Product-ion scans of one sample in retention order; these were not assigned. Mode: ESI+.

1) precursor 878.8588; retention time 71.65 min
very strong (> 50 %): [577.5571, 578.6141, 579.5208, 581.5797, 605.6415]
strong (20–50 %): [576.4938, 580.5742, 604.5621, 861.8412]
medium (5–20 %): [423.4879, 493.5818, 521.5270, 552.5890, 553.5831, 575.6429, 603.6339, 607.6450, 860.8999]

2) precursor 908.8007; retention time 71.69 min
very strong (> 50 %): [908.8085]
medium (5–20 %): [601.6133, 602.5093, 623.5172, 624.4940, 625.5099, 626.6287, 651.5475, 652.5746]
weak (≤ 5 %): [580.7444, 598.5610, 599.5066, 600.6338, 603.6315, 627.6530, 628.6361, 630.7439, 890.9911]

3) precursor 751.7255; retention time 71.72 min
very strong (> 50 %): [653.6621, 733.7894, 734.8944]
strong (20–50 %): [364.3464, 369.2939, 392.2610, 453.5561, 524.4489, 627.7943, 654.6694, 708.5004]
medium (5–20 %): [337.3735, 357.2082, 376.7721, 401.7491, 610.8053, 709.8127]

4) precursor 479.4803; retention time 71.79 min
very strong (> 50 %): [425.4303]
medium (5–20 %): [405.4095]
weak (≤ 5 %): [149.1301, 181.1276, 223.1852, 227.1914, 237.1651, 251.1620, 279.3145, 307.3317, 341.2541, 389.4331, 407.4389, 426.4572, 461.4392, 462.4532]

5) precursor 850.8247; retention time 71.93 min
very strong (> 50 %): [551.5666, 577.5776]
strong (20–50 %): [832.8162, 833.9751]
medium (5–20 %): [439.1808, 497.4010, 552.8890, 638.8080, 666.3785, 700.4357, 709.5106, 715.7849, 717.7355, 776.3762, 790.6268, 807.3700, 814.7085, 816.4634]

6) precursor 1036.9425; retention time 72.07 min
very strong (> 50 %): [423.4846, 451.4216, 479.5554, 595.5043, 623.5863, 833.7721, 847.8292, 861.8542, 875.8104, 1019.0850]
strong (20–50 %): [651.6648, 749.8280, 763.8090, 777.7286, 791.7476, 805.7128, 819.7712, 889.7876]

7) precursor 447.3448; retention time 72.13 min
very strong (> 50 %): [141.1063, 289.1457]
strong (20–50 %): [307.2251]
medium (5–20 %): [85.0933, 99.0622, 288.2662, 431.1531]
weak (≤ 5 %): [148.9644, 166.9783, 429.3051]

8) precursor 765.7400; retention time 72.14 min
very strong (> 50 %): [264.2228, 303.2838, 612.1010, 624.5675, 640.5922, 747.2885]
strong (20–50 %): [266.2801, 409.3317, 557.4025, 575.4102, 586.7229, 677.4312, 705.3519, 706.7023, 729.9692]
medium (5–20 %): [574.6332, 721.4612, 744.9738]

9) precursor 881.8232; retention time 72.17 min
very strong (> 50 %): [579.5714, 580.5782, 581.5752, 582.5696]
strong (20–50 %): [578.5990, 606.5970, 607.6006, 608.6282, 864.9282]
medium (5–20 %): [552.5861, 553.5604, 577.6235]
weak (≤ 5 %): [551.5894, 554.6038, 599.6602, 605.7258, 621.5919, 863.9274]

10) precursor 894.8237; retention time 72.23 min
very strong (> 50 %): [878.0272]
strong (20–50 %): [239.2153, 564.9130, 621.8859, 663.7797, 710.1324, 721.6415, 792.5542, 836.9563, 877.1816, 880.0378]
medium (5–20 %): [424.8589, 508.1624, 549.6095, 705.8799, 833.9003, 866.0974, 867.9481]

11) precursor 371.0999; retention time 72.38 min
very strong (> 50 %): [355.0307]
strong (20–50 %): [234.1353, 244.1555, 260.1628, 288.2914, 328.9726]
medium (5–20 %): [161.0954, 189.2251, 190.1922, 203.1599, 204.1892, 215.1822, 216.1222, 243.2003, 258.2235, 259.2468, 274.2821, 314.2227]

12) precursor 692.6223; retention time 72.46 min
very strong (> 50 %): [95.0856, 97.1008, 106.8536, 109.1013, 142.0915, 184.0733, 270.8760, 368.0693, 433.1449, 450.5030, 689.2454]

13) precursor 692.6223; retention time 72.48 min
very strong (> 50 %): [505.3732, 511.7266, 586.9164, 657.8051, 674.9820, 675.6992, 684.4627]
strong (20–50 %): [175.1590, 354.3615, 434.3492, 435.3810, 491.1621, 561.3891, 619.3433, 632.6976, 638.6240, 661.8793, 662.7471]

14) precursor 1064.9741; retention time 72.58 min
very strong (> 50 %): [1047.2196]
strong (20–50 %): [651.7182, 819.9033, 1005.1814]
medium (5–20 %): [325.3788, 419.3813, 423.4984, 479.7159, 665.6465, 707.9554, 721.5675, 735.8414, 749.8911, 777.6556, 1021.1653, 1024.3373, 1029.1974, 1037.3486]

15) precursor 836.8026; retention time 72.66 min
very strong (> 50 %): [184.0730]
medium (5–20 %): [185.0758]
weak (≤ 5 %): [112.0540, 129.9860, 209.7713, 222.7403, 258.8779, 267.8209, 348.8555, 523.6989, 730.6977, 753.1345]

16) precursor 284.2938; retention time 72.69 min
very strong (> 50 %): [248.2586, 266.2635]
strong (20–50 %): [267.3043]
weak (≤ 5 %): [96.0447, 111.1397, 121.1132, 150.1988, 157.1626, 163.2014, 177.2086, 178.2056, 182.1709, 212.2362, 220.0796, 225.2087, 228.1536, 238.2741, 247.2278]

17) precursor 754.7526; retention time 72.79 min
very strong (> 50 %): [312.3242, 340.3161, 368.3501, 424.4337, 425.4018, 452.4630, 453.4765, 480.5098, 481.5319]
strong (20–50 %): [311.2367, 339.4047, 341.3041, 367.3273, 369.3404, 396.4153, 423.4328, 451.4919, 466.4615]

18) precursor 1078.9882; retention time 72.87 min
very strong (> 50 %): [555.3671, 943.7156, 966.1785, 991.6244, 1005.0842, 1021.4480, 1022.3644, 1033.9655, 1035.7921, 1044.3481, 1061.1572]
strong (20–50 %): [325.3435, 381.3046, 507.6724, 882.8768, 975.5309, 1030.2084, 1034.9375]

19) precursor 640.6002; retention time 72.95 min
very strong (> 50 %): [508.3195, 598.4612, 614.8641]
strong (20–50 %): [164.0873, 213.1760, 290.1153, 389.0753, 458.3181, 469.4278, 541.1711, 562.3431, 584.4569]

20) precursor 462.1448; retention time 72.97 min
very strong (> 50 %): [444.8503]
medium (5–20 %): [99.0772, 209.1745, 319.3897, 361.0735, 402.0923, 404.3002, 418.4486, 420.3648, 427.3555, 445.7500]
weak (≤ 5 %): [151.1711, 255.1750, 290.2011, 372.0981, 388.1594, 426.2729, 433.3720]

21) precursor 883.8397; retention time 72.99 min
very strong (> 50 %): [580.6038, 581.5630, 582.6442]
strong (20–50 %): [609.5867, 610.6771, 865.2469, 866.0598, 867.0771]
medium (5–20 %): [433.4465, 547.5114, 579.5223, 583.7316, 608.7098, 617.5302, 711.8676, 743.8689, 824.2155, 825.6218]

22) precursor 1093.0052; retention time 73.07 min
very strong (> 50 %): [1075.2323]
strong (20–50 %): [562.7915, 1048.2437, 1056.8160, 1081.2941]
medium (5–20 %): [423.4466, 437.3644, 493.5149, 507.5439, 669.4681, 682.7936, 764.7206, 977.0635, 992.9336, 1005.1615, 1033.0786, 1040.8590, 1063.2794]

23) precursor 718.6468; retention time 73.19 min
very strong (> 50 %): [593.4024, 700.8452]
strong (20–50 %): [165.0995, 253.1058, 320.8767, 467.2739, 486.4074, 565.2269, 578.9254, 602.8751, 627.6971, 663.5889, 665.3080, 672.6526, 699.8124, 710.7639]
medium (5–20 %): [491.5156, 610.7473]

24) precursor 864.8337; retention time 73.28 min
very strong (> 50 %): [864.8262]
medium (5–20 %): [613.3020, 828.4476, 846.8766, 847.8629, 848.6776]
weak (≤ 5 %): [372.8457, 374.4049, 381.4011, 421.1575, 537.5320, 662.5449, 684.6807, 723.8501, 804.8524, 819.7958, 826.9535, 836.6937]

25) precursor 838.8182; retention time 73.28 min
very strong (> 50 %): [184.0728]
medium (5–20 %): [250.8746, 658.7490, 773.5419]
weak (≤ 5 %): [92.9988, 94.8626, 146.9798, 211.0108, 216.8508, 367.7682, 783.8427]

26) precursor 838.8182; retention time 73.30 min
very strong (> 50 %): [184.0632, 653.6583, 779.6265, 820.8596]
strong (20–50 %): [761.5254, 791.7433]
medium (5–20 %): [464.4828, 565.5380, 652.6069, 655.6221, 719.7792, 726.6909, 756.6635, 767.7622, 773.8301, 780.7405, 803.0485, 821.7679]

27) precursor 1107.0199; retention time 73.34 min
very strong (> 50 %): [1089.2478, 1090.1884]
strong (20–50 %): [665.8198, 679.7302, 820.1368, 821.7313, 1047.1107, 1049.0713, 1061.3732, 1068.1233, 1077.1620]
medium (5–20 %): [504.4523, 557.2285, 796.6294, 995.3210, 1057.2604, 1066.1152, 1078.9808]

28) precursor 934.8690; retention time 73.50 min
very strong (> 50 %): [605.6279, 633.6968, 635.6487, 661.6517]
strong (20–50 %): [577.5999, 607.6132, 663.7828, 917.8536]
medium (5–20 %): [549.5569, 551.5372, 579.6675, 689.8601, 900.8075, 916.8220]
weak (≤ 5 %): [535.7806, 649.7381, 677.6600, 803.8638]

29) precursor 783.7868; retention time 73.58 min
very strong (> 50 %): [184.0730]
medium (5–20 %): [124.9994, 146.9816, 185.0767]
weak (≤ 5 %): [95.9475, 145.0097, 181.0322, 255.9639, 264.2695, 273.2903, 341.4232, 396.7352, 418.0670, 507.4039, 554.9921]

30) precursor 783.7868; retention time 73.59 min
very strong (> 50 %): [183.9856, 724.5298]
strong (20–50 %): [603.6241, 621.6801, 765.7717]
medium (5–20 %): [184.9658, 600.5348, 605.6132, 625.4101, 723.4227, 725.3986, 766.7997]
weak (≤ 5 %): [387.2317, 397.3620, 569.5553, 604.7103, 621.0241, 712.9617]

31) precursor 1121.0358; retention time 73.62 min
very strong (> 50 %): [384.1036, 423.4428, 754.7717, 878.8827, 975.1139, 1011.9486, 1038.5443, 1060.0614, 1063.1381, 1064.9763, 1072.4135, 1076.5016, 1086.1772, 1087.1378, 1102.9240]
strong (20–50 %): [651.8372, 786.8361, 1036.4579]

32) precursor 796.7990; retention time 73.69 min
very strong (> 50 %): [655.6898]
strong (20–50 %): [354.3185, 411.4177, 424.4631, 452.5211, 480.5280, 616.6677, 779.0459, 779.8284]
medium (5–20 %): [381.4030, 382.3486, 383.4661, 396.4859, 410.4868, 425.4314, 479.5270, 509.4814, 523.4906]

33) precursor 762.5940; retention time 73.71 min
very strong (> 50 %): [183.9840]
medium (5–20 %): [185.0674, 744.7252, 745.8113]
weak (≤ 5 %): [186.0519, 283.1642, 378.3376, 385.3161, 478.2775, 506.4138, 524.4172, 577.5449, 621.6008, 663.6425, 702.5741, 719.6604, 726.8987, 743.9685]

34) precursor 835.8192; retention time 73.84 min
very strong (> 50 %): [184.0585, 467.2539]
strong (20–50 %): [552.3778, 817.6931]
medium (5–20 %): [421.1533, 451.3501, 468.2859, 513.4443, 547.6666, 550.4877, 639.5011, 649.2729, 652.5925, 682.6212, 695.7411, 793.3829, 799.3118, 818.5756]

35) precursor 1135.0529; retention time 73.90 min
very strong (> 50 %): [1079.2550, 1117.0234, 1118.1990]
strong (20–50 %): [825.7761, 981.0044, 1075.1605, 1075.9498, 1106.2772]
medium (5–20 %): [404.3199, 762.0555, 850.7166, 910.1417, 966.8453, 1031.2184, 1078.6538, 1092.9977, 1119.3781, 1132.0459]

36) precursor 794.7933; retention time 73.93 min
very strong (> 50 %): [614.6260, 653.7362]
strong (20–50 %): [264.3250, 311.3442, 354.2891, 409.3813, 507.5688, 514.7748, 529.2758, 535.6732, 592.8529, 632.8925, 776.8220, 778.0780, 792.7336]
medium (5–20 %): [337.3755, 655.0259, 737.7773]

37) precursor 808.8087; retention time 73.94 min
very strong (> 50 %): [423.4372, 424.5063, 451.5430, 452.5081]
strong (20–50 %): [184.1014, 367.4337, 395.4562, 396.4198, 466.4561, 479.5100, 480.4450, 791.6715, 792.8256]
medium (5–20 %): [368.3818, 382.4561, 438.5339, 508.5903, 750.7633]

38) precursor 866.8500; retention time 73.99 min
very strong (> 50 %): [683.4294, 807.0308, 807.6791]
strong (20–50 %): [486.3426, 743.1271, 792.5741, 804.8180, 808.6649, 827.1526, 848.7775, 849.8302]
medium (5–20 %): [233.1038, 634.5443, 654.7836, 697.2173, 735.3910, 823.6125, 830.6869]

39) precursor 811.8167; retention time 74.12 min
very strong (> 50 %): [184.0730]
medium (5–20 %): [185.0769, 264.2686]
weak (≤ 5 %): [124.9998, 146.9818, 241.2737, 265.2717, 332.2950, 472.1799, 510.8127, 556.0229, 565.5507, 628.5347, 713.6415]

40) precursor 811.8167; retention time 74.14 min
very strong (> 50 %): [183.9789]
strong (20–50 %): [631.7334, 649.7087, 752.6654, 794.7175]
medium (5–20 %): [185.0727, 265.1784, 453.5308, 482.4539, 538.6290, 544.4054, 630.5406, 633.7802, 685.5319, 713.5344, 751.5540, 793.6310, 803.3387]

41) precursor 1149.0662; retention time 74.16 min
very strong (> 50 %): [1131.1104]
strong (20–50 %): [493.6018, 791.8777, 896.3372, 903.6937, 1087.0995, 1104.1708, 1106.2711, 1110.3384]
medium (5–20 %): [455.5314, 507.6832, 749.6675, 763.9613, 805.8923, 847.9813, 1047.9717, 1078.0967, 1089.2957]

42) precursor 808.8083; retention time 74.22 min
very strong (> 50 %): [184.0405]
strong (20–50 %): [535.7220, 628.6443, 749.4711]
medium (5–20 %): [185.0307, 311.2044, 383.1898, 423.4254, 451.4619, 479.7439, 507.7232, 631.1331, 646.6716, 659.5165, 747.3217, 775.0347, 790.8790, 791.9341]

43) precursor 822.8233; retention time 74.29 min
very strong (> 50 %): [382.4573, 409.4301, 438.4462, 451.5006, 452.4546, 494.5780, 508.5783]
strong (20–50 %): [353.4366, 381.4187, 395.4690, 396.4689, 410.4533, 423.5164, 437.4987, 465.5544, 493.5699, 507.5730]
medium (5–20 %): [522.6598]

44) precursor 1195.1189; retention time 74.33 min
very strong (> 50 %): [1177.1853, 1178.0432]
strong (20–50 %): [519.4332, 597.6893, 653.5843, 731.5913, 785.3435, 849.8162, 851.7980, 1019.4686, 1135.4258, 1146.2783, 1149.1312, 1176.1705]
medium (5–20 %): [605.1860, 613.9197, 1110.0730, 1122.4163]

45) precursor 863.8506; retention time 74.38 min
very strong (> 50 %): [766.0093, 777.2972, 781.8702, 827.7482, 845.9200, 846.7751]
strong (20–50 %): [184.1465, 273.1196, 433.2621, 453.5566, 521.8601, 611.5109, 662.9717, 675.5515, 681.3208, 706.2893, 803.6088, 808.2800]

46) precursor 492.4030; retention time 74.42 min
very strong (> 50 %): [447.3193]
strong (20–50 %): [474.4118]
medium (5–20 %): [457.3573, 475.3536]
weak (≤ 5 %): [179.0692, 263.3285, 289.1865, 307.2653, 404.2003, 428.3565, 430.9541, 432.3666, 433.3880, 434.3121, 448.7234, 456.4004, 482.9567, 484.0037]

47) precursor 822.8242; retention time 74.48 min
very strong (> 50 %): [325.3392, 353.3339, 507.5457, 521.7035]
strong (20–50 %): [423.2619, 451.5288, 479.5375, 493.4344, 535.5448, 805.2310]
medium (5–20 %): [227.1161, 437.3544, 465.5460, 577.5375, 660.9774, 729.8706, 763.5896, 788.8977]

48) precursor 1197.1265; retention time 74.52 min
very strong (> 50 %): [875.8174, 1180.1349]
strong (20–50 %): [691.8505, 1140.1289, 1149.4355, 1150.4045, 1178.6465]
medium (5–20 %): [463.4993, 544.3049, 683.6917, 694.7272, 789.6288, 839.7024, 843.3347, 969.3597, 1137.2880, 1137.9688, 1164.8075]

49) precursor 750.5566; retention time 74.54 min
very strong (> 50 %): [390.3009, 609.5148, 732.5719]
strong (20–50 %): [361.2397, 364.2497, 365.2725, 387.2633]
medium (5–20 %): [366.3215, 386.3414, 652.4855, 707.6042, 733.6085]
weak (≤ 5 %): [186.2047, 266.3034, 385.3251, 392.2479, 690.7231, 694.4258]

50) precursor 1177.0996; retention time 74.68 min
very strong (> 50 %): [1121.2107, 1159.2010, 1160.1708]
strong (20–50 %): [451.4965, 779.8457, 792.0051, 811.6781, 819.8439, 921.0453, 1000.9016, 1118.8291, 1131.2676, 1132.3140, 1158.2495, 1161.3176]
medium (5–20 %): [756.6683, 1040.0455, 1130.2476]

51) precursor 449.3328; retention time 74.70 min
very strong (> 50 %): [431.3600]
strong (20–50 %): [141.1354, 142.1397, 290.2010, 291.2015, 309.2392, 407.2019, 432.1895]
medium (5–20 %): [143.1329, 307.3144, 308.3295, 384.8500, 388.2743, 389.1392, 391.3639, 403.1945, 405.2564, 433.1530]

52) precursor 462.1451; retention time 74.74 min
very strong (> 50 %): [445.1503]
medium (5–20 %): [443.5339, 444.2957]
weak (≤ 5 %): [191.8836, 289.0577, 290.2993, 304.2911, 361.0454, 372.4246, 375.0996, 390.4304, 402.3027, 415.3878, 420.3125, 426.3831, 427.3209, 428.1522, 435.0736]

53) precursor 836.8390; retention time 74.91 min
very strong (> 50 %): [184.0730]
medium (5–20 %): [185.0764, 239.8913, 370.1365, 459.8515, 793.4900]
weak (≤ 5 %): [113.0992, 145.9183, 176.8070, 224.2254, 262.0521, 288.1533, 318.3617, 328.2302, 362.8749, 365.3101, 618.2716]

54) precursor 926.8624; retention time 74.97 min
very strong (> 50 %): [451.4874, 479.5840, 485.3765, 513.5104, 541.6031]
strong (20–50 %): [457.4693, 507.5360, 909.0264, 910.0963]
medium (5–20 %): [395.4751, 465.4359, 527.4657, 580.6509, 644.7095, 782.4298, 865.9022, 891.7424, 898.9542]

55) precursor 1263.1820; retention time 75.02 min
very strong (> 50 %): [1247.2198]
strong (20–50 %): [1246.4385]
medium (5–20 %): [285.1440, 435.4554, 477.4043, 483.4290, 613.7452, 681.5792, 714.8984, 751.1763, 860.8335, 998.0247, 1206.0049, 1218.3323, 1229.7985]
weak (≤ 5 %): [423.3625, 507.6133, 682.7871]

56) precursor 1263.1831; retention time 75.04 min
very strong (> 50 %): [1216.0975, 1217.5131, 1230.5283, 1245.4189]
strong (20–50 %): [291.2922, 885.9897, 935.8835, 1008.5526, 1103.2909, 1151.0854, 1165.4412, 1188.3811, 1220.0940, 1227.5897]
medium (5–20 %): [529.5182, 794.0375, 1221.1105]

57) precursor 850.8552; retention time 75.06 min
very strong (> 50 %): [508.5431, 536.5795]
strong (20–50 %): [353.3099, 381.3838, 382.4046, 465.5467, 480.4977, 494.5503, 507.5511, 535.5500, 833.6436]
medium (5–20 %): [395.4311, 410.4103, 452.6563, 466.5479, 521.5840, 550.8033, 552.5732]

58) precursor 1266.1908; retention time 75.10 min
very strong (> 50 %): [1248.6038, 1249.3163]
strong (20–50 %): [710.7131, 764.7946, 775.4683, 970.1858, 1192.3326, 1206.3639, 1237.0032, 1263.5051]
medium (5–20 %): [348.4234, 517.5356, 761.7266, 931.4730, 956.0470, 1026.1205, 1236.1166, 1247.1769]

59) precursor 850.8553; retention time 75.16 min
very strong (> 50 %): [353.3513, 507.6884, 535.5297, 577.6519, 763.6211, 792.4973]
strong (20–50 %): [367.3815, 381.3494, 479.4167, 705.7864, 738.5957, 772.5774, 832.7008, 833.6154]
medium (5–20 %): [762.6864, 791.4111, 815.0104, 842.7153]

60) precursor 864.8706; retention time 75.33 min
very strong (> 50 %): [480.4745, 507.4959, 508.5056]
strong (20–50 %): [395.3419, 396.4680, 423.3380, 424.4164, 451.3795, 452.4282, 522.5813, 535.5430, 536.6248, 683.4998, 847.8832]
medium (5–20 %): [367.3938, 368.3359, 807.5424, 822.7546]

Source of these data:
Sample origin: Mus musculus
Mass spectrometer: LTQ Orbitrap Velos
Study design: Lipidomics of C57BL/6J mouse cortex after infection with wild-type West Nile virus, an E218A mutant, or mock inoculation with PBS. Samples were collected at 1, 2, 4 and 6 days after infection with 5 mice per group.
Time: 6 days
Material: brain cortex
Strain: C57BL/6J
Method: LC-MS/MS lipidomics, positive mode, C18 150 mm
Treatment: mock (PBS)
Extract: MPLEx chloroform/methanol, lipid phase
Study: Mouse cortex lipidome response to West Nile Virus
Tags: omics, lipidomics, WNV
